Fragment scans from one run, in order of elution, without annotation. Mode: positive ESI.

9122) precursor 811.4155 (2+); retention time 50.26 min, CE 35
736.653 = 100 / 680.359 = 29 / 737.471 = 25 / 679.755 = 21 / 788.159 = 18 / 1164.527 = 16 / 722.686 = 13 / 1165.594 = 13 / 666.084 = 12 / 681.233 = 9

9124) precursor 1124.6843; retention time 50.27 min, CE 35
1066.636 = 100 / 1065.653 = 43 / 1106.684 = 27 / 1105.679 = 11 / 995.609 = 8 / 1038.578 = 4 / 1096.592 = 4 / 994.608 = 3 / 864.587 = 3

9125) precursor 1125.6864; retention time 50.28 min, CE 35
1067.626 = 100 / 1066.654 = 46 / 1107.636 = 27 / 1106.582 = 11 / 1066.004 = 9 / 996.626 = 7 / 1039.620 = 5 / 995.632 = 4 / 1097.709 = 4

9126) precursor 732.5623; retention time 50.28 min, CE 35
570.369 = 100 / 715.155 = 9 / 714.430 = 9 / 552.528 = 8 / 611.274 = 7 / 534.327 = 3 / 620.415 = 2 / 658.589 = 2 / 686.302 = 2

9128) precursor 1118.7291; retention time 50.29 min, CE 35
1091.812 = 100 / 1090.581 = 68 / 962.636 = 29 / 990.594 = 19 / 1073.089 = 19 / 1024.494 = 18 / 586.606 = 18 / 1073.889 = 18 / 1075.533 = 17 / 592.856 = 17

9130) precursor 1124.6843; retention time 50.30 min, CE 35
1066.631 = 100 / 1065.625 = 78 / 1106.622 = 25 / 1105.636 = 17 / 995.606 = 8 / 994.557 = 6 / 1038.583 = 5 / 1096.644 = 4 / 1037.605 = 3 / 1095.604 = 2

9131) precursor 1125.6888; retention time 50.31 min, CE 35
1067.646 = 100 / 1066.592 = 40 / 1107.711 = 27 / 1106.736 = 8 / 996.595 = 8 / 1039.606 = 4 / 995.524 = 4 / 1097.740 = 3

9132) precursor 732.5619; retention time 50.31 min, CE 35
570.354 = 100 / 714.341 = 6 / 552.380 = 6 / 602.151 = 2 / 396.396 = 2 / 534.423 = 2

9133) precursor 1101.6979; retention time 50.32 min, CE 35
665.239 = 100 / 1083.656 = 46 / 647.381 = 40 / 485.282 = 24 / 1043.345 = 20 / 486.312 = 12 / 891.481 = 11 / 607.405 = 10 / 339.230 = 8 / 598.310 = 8

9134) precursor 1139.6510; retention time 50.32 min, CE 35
1081.545 = 100 / 1121.594 = 38 / 1010.601 = 3 / 1111.544 = 2 / 1053.720 = 2

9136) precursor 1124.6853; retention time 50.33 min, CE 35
1066.594 = 100 / 1065.609 = 52 / 1106.613 = 25 / 1105.579 = 10 / 995.617 = 7 / 1096.651 = 4 / 1038.646 = 3 / 994.578 = 3 / 864.532 = 2 / 1037.723 = 2

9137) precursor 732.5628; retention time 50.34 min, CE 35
570.468 = 100 / 552.497 = 8 / 714.529 = 5

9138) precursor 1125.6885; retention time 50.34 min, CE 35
1067.627 = 100 / 1066.572 = 71 / 1107.615 = 27 / 1106.621 = 15 / 996.571 = 6 / 995.623 = 6 / 1039.649 = 4 / 1097.725 = 4 / 1038.678 = 3 / 1096.611 = 2

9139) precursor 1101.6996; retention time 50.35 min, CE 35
665.322 = 100 / 1083.541 = 39 / 647.323 = 34 / 485.302 = 31 / 1043.454 = 24 / 891.406 = 13 / 486.176 = 11 / 607.383 = 9 / 988.434 = 7 / 970.406 = 7

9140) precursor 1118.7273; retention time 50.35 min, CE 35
962.469 = 100 / 1091.766 = 90 / 1075.750 = 52 / 779.651 = 43 / 1008.576 = 41 / 1090.570 = 39 / 638.554 = 38 / 1021.633 = 32 / 799.615 = 29 / 917.799 = 28

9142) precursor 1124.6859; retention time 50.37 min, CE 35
1066.682 = 100 / 1065.807 = 64 / 1106.656 = 29 / 1105.664 = 10 / 995.605 = 8 / 994.500 = 5 / 1096.623 = 4 / 1038.662 = 3 / 1062.695 = 2 / 1037.843 = 2

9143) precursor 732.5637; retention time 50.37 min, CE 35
570.358 = 100 / 714.418 = 8 / 552.401 = 7

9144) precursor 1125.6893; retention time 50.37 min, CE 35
1066.616 = 100 / 1067.628 = 78 / 1107.624 = 22 / 1106.623 = 20 / 995.588 = 6 / 996.667 = 6 / 1038.753 = 3 / 1097.669 = 3 / 1096.662 = 3 / 1039.765 = 3

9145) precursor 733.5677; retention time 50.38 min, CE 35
571.450 = 100 / 570.750 = 36 / 715.448 = 24 / 621.471 = 15 / 716.406 = 13 / 552.879 = 10 / 425.293 = 8 / 682.830 = 8 / 553.652 = 5 / 463.378 = 5

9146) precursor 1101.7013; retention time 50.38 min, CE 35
665.223 = 100 / 647.213 = 29 / 1083.674 = 28 / 1043.520 = 20 / 485.306 = 17 / 607.296 = 13 / 891.389 = 9 / 486.209 = 8 / 339.199 = 6 / 970.474 = 6

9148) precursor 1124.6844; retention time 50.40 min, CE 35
1066.634 = 100 / 1065.654 = 56 / 1106.700 = 22 / 1105.808 = 16 / 995.593 = 8 / 1038.665 = 5 / 994.549 = 5 / 1096.660 = 4 / 1037.738 = 3 / 1067.603 = 3

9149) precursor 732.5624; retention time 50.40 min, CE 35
570.402 = 100 / 552.472 = 9 / 534.382 = 2 / 714.995 = 2 / 714.262 = 2

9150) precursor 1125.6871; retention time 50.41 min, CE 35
1067.636 = 100 / 1066.637 = 53 / 1107.647 = 26 / 1106.609 = 13 / 996.726 = 6 / 1065.771 = 5 / 995.749 = 5 / 1039.708 = 4 / 1097.760 = 4 / 1096.666 = 2

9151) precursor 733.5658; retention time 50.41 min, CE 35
571.394 = 100 / 570.595 = 32 / 553.155 = 7 / 714.939 = 7 / 715.701 = 6 / 603.156 = 4 / 716.302 = 3 / 615.394 = 2 / 495.130 = 2 / 423.458 = 2

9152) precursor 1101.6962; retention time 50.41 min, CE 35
665.306 = 100 / 647.264 = 34 / 1083.560 = 32 / 1043.407 = 19 / 485.281 = 18 / 607.321 = 11 / 970.462 = 10 / 486.264 = 8 / 891.301 = 7 / 892.444 = 6

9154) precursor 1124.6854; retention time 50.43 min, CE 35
1066.642 = 100 / 1065.735 = 43 / 1106.656 = 25 / 1105.780 = 9 / 995.669 = 8 / 1038.619 = 5 / 1096.604 = 4 / 994.493 = 3 / 864.520 = 2 / 1067.674 = 2

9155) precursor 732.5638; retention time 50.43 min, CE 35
570.475 = 100 / 552.567 = 12 / 569.824 = 5 / 714.461 = 2 / 534.538 = 2

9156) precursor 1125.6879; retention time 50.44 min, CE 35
1066.641 = 100 / 1067.657 = 91 / 1107.646 = 23 / 1106.650 = 21 / 996.690 = 6 / 995.631 = 6 / 1038.748 = 4 / 1039.715 = 4 / 1097.606 = 4 / 1096.633 = 3

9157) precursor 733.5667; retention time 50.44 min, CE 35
571.464 = 100 / 570.374 = 19 / 715.757 = 12 / 552.259 = 7 / 665.332 = 7 / 425.254 = 6 / 553.327 = 6 / 644.779 = 6 / 647.411 = 4 / 467.321 = 4

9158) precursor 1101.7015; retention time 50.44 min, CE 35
665.363 = 100 / 1083.694 = 30 / 647.267 = 27 / 485.250 = 21 / 1043.342 = 13 / 891.491 = 10 / 607.378 = 9 / 970.527 = 9 / 486.160 = 7 / 339.271 = 5

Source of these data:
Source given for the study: Brassica oleracea var. capitata
Instrument: LTQ-FT (Thermo Fisher Scientific)
Sample: cultivar: T-767; organism: Brassica oleracea var. capitata; tissue: leaf
Project: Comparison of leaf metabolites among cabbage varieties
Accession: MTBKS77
